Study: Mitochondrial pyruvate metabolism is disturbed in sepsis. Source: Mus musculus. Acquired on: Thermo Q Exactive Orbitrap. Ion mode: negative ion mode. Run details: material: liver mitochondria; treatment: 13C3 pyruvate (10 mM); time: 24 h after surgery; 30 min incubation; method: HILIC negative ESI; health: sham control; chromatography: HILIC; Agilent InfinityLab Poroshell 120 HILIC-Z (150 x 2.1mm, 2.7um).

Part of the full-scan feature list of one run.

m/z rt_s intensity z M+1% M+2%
235.973 47 1.8e8 1 7 2
234.975 47 1.2e8 1 4 38
116.928 48 5.5e7 - - -
116.928 54 2.7e7 - - -
141.017 57 1.4e8 - - -
212.074 59 1.6e7 - - -
141.017 64 2.1e8 1 4 -
223.019 64 4.0e7 - - -
305.021 64 7.4e7 1 9 -
387.024 65 6.3e7 1 11 -
469.028 65 4.8e7 1 13 3
551.031 65 3.3e7 1 15 4
633.035 65 2.4e7 1 18 5
715.037 65 2.3e7 1 19 5
180.087 67 1.1e8 1 6 1
141.017 68 2.1e8 1 0 1
141.017 77 1.5e8 - - -
141.017 78 1.7e8 - - -
223.019 84 3.0e7 - - -
141.017 85 1.7e8 - - -
141.017 90 1.2e8 - - -
483.132 93 4.0e7 1 18 4
765.226 94 1.9e7 1 30 9
683.223 97 1.2e9 1 27 7
401.128 97 1.1e9 1 16 3
341.106 97 7.6e8 1 13 2
75.916 97 8.1e7 - - -
1025.333 97 3.5e7 1 39 16
76.028 97 2.2e7 - - -
743.244 97 7.5e7 1 29 8
387.112 97 3.9e7 1 15 1
75.916 98 8.0e7 - - -
76.028 98 2.0e7 - - -
75.916 100 2.8e7 - - -
550.180 103 8.6e8 1 22 4
892.292 108 7.6e7 1 36 10
208.064 114 3.8e8 1 8 5
234.975 128 1.6e7 - - -
208.064 130 3.2e8 - - -
234.975 136 1.8e7 - - -
234.975 138 1.7e7 - - -
234.975 141 1.8e7 - - -
235.973 145 2.6e7 1 6 2
234.975 145 1.9e7 - - -
130.087 155 1.7e7 - - -
234.975 157 2.0e7 - - -
130.087 170 1.7e7 1 7 -
208.064 172 1.8e8 - - -
208.064 180 1.9e8 - - -
234.975 180 1.8e7 - - -
234.975 183 1.6e7 - - -
234.975 185 1.7e7 - - -
234.975 188 1.6e7 - - -
208.064 194 1.5e8 - - -
208.064 201 1.5e8 - - -
234.975 201 1.7e7 - - -
208.064 206 1.5e8 - - -
235.973 209 2.1e7 - - -
234.975 214 1.6e7 - - -
208.064 220 1.4e8 - - -
235.973 220 1.9e7 - - -
234.975 220 1.6e7 - - -
208.064 229 1.3e8 - - -
234.975 229 1.6e7 - - -
235.973 237 1.8e7 - - -
208.064 249 2.8e8 - - -
208.064 259 4.1e8 - - -
208.064 262 4.3e8 - - -
208.064 267 4.9e8 - - -
210.060 267 2.2e7 1 7 -
212.074 274 1.8e7 - - -
208.064 287 7.5e8 - - -
307.988 290 1.6e7 - - -
307.988 297 1.7e7 - - -
208.064 299 9.9e8 - - -
417.135 300 8.8e7 - - -
208.064 307 1.1e9 1 7 4
307.988 307 1.7e7 1 6 -
307.988 319 1.6e7 - - -
307.988 325 1.6e7 - - -
208.064 331 8.5e8 - - -
210.060 331 3.8e7 1 8 -
208.064 335 7.0e8 - - -
212.074 358 1.8e7 1 11 4
141.017 388 1.6e7 - - -
141.017 394 1.8e7 - - -
141.017 400 1.6e7 - - -
116.928 402 1.6e7 - - -
141.017 406 1.7e7 - - -
116.928 407 1.7e7 - - -
141.017 412 1.9e7 - - -
116.928 412 1.8e7 - - -
141.017 415 1.9e7 - - -
116.928 416 1.7e7 - - -
116.928 424 1.9e7 - - -
141.017 433 2.1e7 - - -
141.017 436 2.2e7 - - -
116.928 437 2.0e7 - - -
141.017 440 2.3e7 - - -
116.928 443 2.0e7 - - -
116.928 448 2.2e7 - - -
116.928 462 2.1e7 - - -
116.928 468 2.6e7 - - -
116.928 471 2.6e7 - - -
116.928 481 2.8e7 - - -
116.928 484 3.0e7 - - -
116.928 489 2.6e7 - - -
134.047 491 2.8e7 - - -
141.017 495 3.4e7 - - -
302.064 497 1.6e7 1 11 32
326.108 498 1.3e8 1 13 1
134.047 498 7.5e7 1 6 -
266.088 498 2.0e7 1 10 -
141.017 499 3.6e7 - - -
116.928 500 3.4e7 - - -
141.017 503 3.8e7 - - -
116.928 506 3.5e7 - - -
116.928 509 3.8e7 - - -
235.973 509 2.7e7 - - -
96.969 511 1.8e7 - - -
116.928 513 3.6e7 - - -
116.928 514 3.7e7 - - -
234.975 514 4.2e7 - - -
96.969 514 2.8e7 - - -
116.928 519 3.7e7 - - -
236.970 519 1.6e7 - - -
96.969 520 5.3e7 - - -
96.969 522 8.5e7 - - -
103.040 524 1.9e7 - - -
78.959 525 2.0e7 - - -
96.969 525 1.2e8 - - -
116.928 525 3.6e7 - - -
194.946 525 1.6e7 - - -
96.969 527 1.2e8 - - -
116.928 528 3.1e7 - - -
92.034 535 7.5e7 - - -
96.969 535 4.7e7 - - -
92.034 538 1.3e8 - - -
92.034 539 1.6e8 - - -
116.928 540 2.9e7 - - -
92.034 541 1.5e8 - - -
139.080 541 1.6e7 - - -
89.024 541 1.6e7 1 4 24
92.034 543 1.3e8 - - -
103.040 549 2.3e7 - - -
116.928 551 3.4e7 - - -
87.009 556 1.8e7 - - -
116.928 557 3.6e7 - - -
141.017 557 3.2e7 - - -
103.040 559 2.7e7 - - -
107.053 559 1.7e7 - - -
107.053 564 3.2e7 - - -
115.921 564 1.9e7 - - -
141.017 565 2.9e7 - - -
87.009 565 2.1e7 - - -
103.040 566 3.2e7 1 6 -
105.047 566 1.9e7 - - -
105.047 567 2.0e7 - - -
107.053 568 3.7e7 - - -
96.969 570 1.8e7 - - -
107.053 570 3.9e7 - - -
105.047 570 2.2e7 1 9 1
103.040 572 3.0e7 - - -
141.017 573 2.7e7 - - -
115.921 574 1.7e7 - - -
306.075 577 1.5e8 1 10 4
115.921 577 1.7e7 - - -
103.040 579 2.9e7 - - -
87.009 579 2.3e7 1 4 -
115.921 579 1.9e7 - - -
141.017 580 3.0e7 - - -
103.040 580 2.8e7 - - -
87.009 581 2.3e7 1 4 -
90.019 581 1.6e7 - - -
87.009 583 2.3e7 - - -
110.985 585 1.6e7 - - -
115.921 586 1.9e7 - - -
90.019 586 6.7e7 - - -
103.040 586 2.1e7 - - -
90.019 588 8.1e7 - - -
116.928 589 2.7e7 - - -
90.019 589 1.7e8 - - -
110.985 589 1.7e7 1 1 -
90.019 590 1.8e8 - - -
90.019 591 2.2e8 - - -
90.019 592 2.4e8 - - -
90.019 593 3.0e8 - - -
90.019 593 3.3e8 - - -
90.019 594 3.8e8 - - -
90.019 595 4.2e8 - - -
90.019 596 5.2e8 - - -
203.026 596 4.7e7 - - -
90.019 597 5.6e8 - - -
90.019 598 5.9e8 - - -
90.019 600 7.2e8 - - -
90.019 601 7.9e8 - - -
90.019 601 9.3e8 - - -
90.019 602 8.2e8 - - -
108.029 603 2.3e7 - - -
90.019 607 1.1e9 - - -
89.016 609 2.8e7 - - -
90.019 609 1.2e9 1 0 1
108.029 609 3.1e7 - - -
90.019 612 1.3e9 - - -
108.029 612 3.7e7 - - -
90.019 614 1.3e9 1 0 -
108.029 614 3.2e7 - - -
89.016 615 3.3e7 - - -
108.029 616 3.5e7 - - -
90.019 616 1.3e9 1 0 -
90.019 618 1.2e9 - - -
89.016 620 3.1e7 - - -
90.019 621 1.2e9 - - -
90.019 622 1.2e9 1 0 -
108.029 622 3.1e7 - - -
89.016 623 2.7e7 - - -
90.019 624 1.3e9 1 0 -
89.016 624 3.0e7 - - -
90.019 626 1.1e9 1 0 -
138.067 626 2.1e7 - - -
138.067 629 2.3e7 - - -
89.016 630 2.4e7 - - -
138.067 630 2.7e7 - - -
90.019 634 6.0e8 - - -
87.009 638 1.8e7 - - -
90.019 640 3.3e8 - - -
115.921 641 1.9e7 - - -
115.921 643 1.6e7 - - -
103.040 643 1.6e7 - - -
87.009 645 2.9e7 - - -
103.040 646 1.9e7 - - -
141.017 646 1.8e7 - - -
90.019 647 1.7e8 - - -
90.019 649 1.5e8 - - -
90.019 651 1.5e8 - - -
116.928 651 2.2e7 - - -
103.040 652 2.1e7 - - -
115.921 653 2.0e7 - - -
90.019 654 1.3e8 - - -
87.009 654 3.9e7 - - -
103.040 656 2.1e7 - - -
87.009 657 4.0e7 - - -
141.017 657 2.2e7 - - -
90.019 660 9.2e7 - - -
141.017 660 1.9e7 - - -
90.019 663 9.6e7 1 0 -
90.019 664 9.8e7 1 0 -
87.009 664 4.1e7 1 4 -
87.009 666 4.2e7 1 4 -
115.921 666 2.4e7 - - -
90.019 668 8.0e7 - - -
87.009 670 4.0e7 - - -
90.019 670 8.2e7 - - -
115.921 670 2.4e7 - - -
103.040 670 2.1e7 - - -
323.026 671 3.0e7 1 10 2
115.921 673 2.2e7 - - -
87.009 673 4.0e7 - - -
115.921 674 2.5e7 - - -
103.040 675 2.0e7 - - -
101.024 675 1.7e7 - - -
90.019 676 7.4e7 - - -
87.009 676 3.9e7 - - -
87.009 678 3.4e7 - - -
115.921 678 2.4e7 - - -
90.019 679 7.4e7 - - -
103.040 679 2.1e7 - - -
87.009 679 3.7e7 - - -
115.921 680 2.6e7 - - -
90.019 681 5.9e7 - - -
141.017 681 2.1e7 - - -
87.009 685 3.1e7 - - -
101.024 686 2.3e7 - - -
116.928 686 2.4e7 - - -
103.040 687 1.7e7 - - -
101.024 689 2.3e7 - - -
115.921 690 2.9e7 - - -
101.024 691 2.7e7 - - -
141.017 691 2.5e7 1 5 -
116.928 693 2.5e7 - - -
103.040 693 1.7e7 - - -
87.045 694 1.6e7 - - -
101.024 695 2.9e7 - - -
87.009 695 2.4e7 - - -
87.045 696 1.7e7 - - -
87.045 698 1.7e7 - - -
101.024 700 3.7e7 - - -
116.928 701 2.2e7 - - -
87.045 701 2.1e7 - - -
90.019 701 4.3e7 - - -
115.921 702 2.6e7 - - -
115.921 705 3.0e7 - - -
87.045 705 2.3e7 - - -
101.024 708 4.8e7 - - -
116.928 708 2.1e7 - - -
101.024 709 4.8e7 - - -
115.921 711 2.6e7 - - -
87.009 711 1.8e7 - - -
101.024 712 5.4e7 - - -
87.045 712 3.4e7 - - -
90.019 713 4.4e7 - - -
141.017 713 2.3e7 - - -
101.024 714 5.9e7 - - -
115.921 714 2.3e7 - - -
115.921 715 2.7e7 - - -
87.045 715 3.7e7 - - -
87.045 718 4.2e7 - - -
116.928 719 1.8e7 - - -
101.024 720 5.2e7 - - -
116.928 720 1.8e7 - - -
115.921 723 2.4e7 - - -
116.928 723 1.8e7 - - -
87.045 726 6.0e7 - - -
116.928 726 1.9e7 - - -
116.928 728 1.9e7 - - -
87.045 729 6.2e7 - - -
115.921 729 2.7e7 - - -
202.072 730 1.8e7 - - -
90.019 733 2.8e7 - - -
90.019 734 3.4e7 - - -
116.928 734 2.0e7 - - -
87.045 735 8.1e7 - - -
101.024 735 6.4e7 - - -
202.072 736 2.3e7 - - -
101.024 737 6.0e7 - - -
87.045 737 8.9e7 - - -
101.024 739 6.7e7 1 4 -
115.921 739 3.0e7 - - -
202.072 739 2.0e7 - - -
87.045 740 9.7e7 - - -
116.928 740 2.2e7 - - -
101.024 740 6.4e7 1 5 -
87.045 742 1.0e8 - - -
90.019 743 3.1e7 - - -
87.045 744 1.1e8 - - -
202.072 744 1.7e7 - - -
115.921 745 2.3e7 - - -
87.045 745 1.1e8 - - -
87.045 746 1.2e8 - - -
346.053 746 7.5e7 1 11 1
115.921 746 2.5e7 - - -
116.928 749 2.0e7 - - -
101.024 750 5.2e7 - - -
90.019 751 2.6e7 - - -
101.024 752 5.4e7 - - -
87.045 753 8.7e7 - - -
87.045 754 9.9e7 - - -
90.019 755 2.7e7 - - -
115.921 756 2.4e7 - - -
141.017 757 1.8e7 - - -
87.045 760 1.0e8 - - -
116.928 761 1.7e7 - - -
87.045 761 1.1e8 - - -
90.019 762 2.6e7 - - -
87.045 763 1.2e8 - - -
87.045 763 1.1e8 - - -
87.045 764 1.2e8 - - -
101.024 764 2.4e7 - - -
90.019 765 2.6e7 - - -
101.024 765 2.5e7 - - -
115.921 765 2.2e7 - - -
141.017 766 2.0e7 - - -
116.928 766 1.8e7 - - -
87.045 767 1.5e8 - - -
115.921 767 2.7e7 - - -
90.019 767 2.6e7 - - -
87.045 768 1.4e8 - - -
90.019 771 2.5e7 - - -
101.024 771 2.0e7 - - -
87.045 772 1.4e8 - - -
87.045 779 1.7e8 - - -
115.921 779 2.0e7 - - -
115.921 781 1.6e7 - - -
90.019 782 2.3e7 - - -
90.019 787 2.1e7 - - -
90.019 788 2.2e7 - - -
87.045 790 1.5e8 - - -
115.921 790 1.7e7 - - -
90.019 792 1.9e7 - - -
379.133 794 3.5e8 1 16 2
87.045 803 1.1e8 - - -
121.033 805 2.9e7 - - -
117.019 805 1.8e7 - - -
121.033 806 2.8e7 - - -
120.029 806 1.7e7 - - -
115.921 807 1.9e7 - - -
115.040 810 1.6e7 - - -
117.019 810 2.0e7 - - -
141.017 810 1.6e7 - - -
121.033 811 2.4e7 - - -
115.040 811 1.9e7 - - -
87.045 812 7.3e7 - - -
87.045 814 7.2e7 - - -
117.019 814 2.1e7 - - -
133.014 816 1.9e7 - - -
117.019 817 2.1e7 - - -
87.045 817 7.0e7 - - -
115.921 817 1.8e7 - - -
90.019 817 1.8e7 - - -
141.017 818 1.6e7 - - -
